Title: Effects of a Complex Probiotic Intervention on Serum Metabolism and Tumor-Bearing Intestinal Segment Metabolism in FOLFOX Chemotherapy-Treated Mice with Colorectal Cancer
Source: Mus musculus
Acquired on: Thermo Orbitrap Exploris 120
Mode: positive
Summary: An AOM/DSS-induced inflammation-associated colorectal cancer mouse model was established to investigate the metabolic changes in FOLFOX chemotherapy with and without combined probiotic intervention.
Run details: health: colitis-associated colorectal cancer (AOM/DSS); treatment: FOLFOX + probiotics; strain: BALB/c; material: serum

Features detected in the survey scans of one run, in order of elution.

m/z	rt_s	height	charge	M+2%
246.097	45	2.0e5	-	-
140.082	45	1.7e5	-	-
85.076	45	1.5e5	-	-
846.658	45	1.3e5	-	-
89.071	45	1.3e5	-	-
777.585	46	8.8e5	1	-
173.071	46	7.8e5	-	-
568.340	46	5.0e5	1	-
266.186	46	3.8e5	-	-
245.095	46	2.7e5	-	-
344.316	46	2.7e5	-	-
795.070	46	2.4e5	-	-
174.128	46	2.0e5	-	-
171.092	46	1.5e5	-	-
211.119	46	1.5e5	-	-
106.040	46	1.3e5	-	-
111.055	47	3.1e6	-	-
177.066	47	3.4e5	-	-
181.097	47	3.3e5	-	-
570.458	47	2.8e5	-	-
445.288	47	2.4e5	-	-
167.081	47	2.3e5	-	-
770.480	47	2.2e5	-	-
337.274	47	1.9e5	-	-
219.095	47	1.9e5	-	-
867.542	47	1.7e5	-	-
854.560	47	1.6e5	-	-
544.340	47	1.5e5	-	-
175.050	47	1.5e5	-	-
539.277	47	1.3e5	-	-
126.074	47	1.2e5	-	-
186.222	47	1.0e6	-	-
171.149	47	7.6e5	-	-
110.071	47	2.5e5	-	-
540.447	47	2.1e5	-	-
302.305	47	2.1e5	-	-
487.299	47	1.7e5	-	-
524.371	48	8.0e5	1	-
385.306	48	3.9e5	-	-
139.050	48	2.2e5	-	-
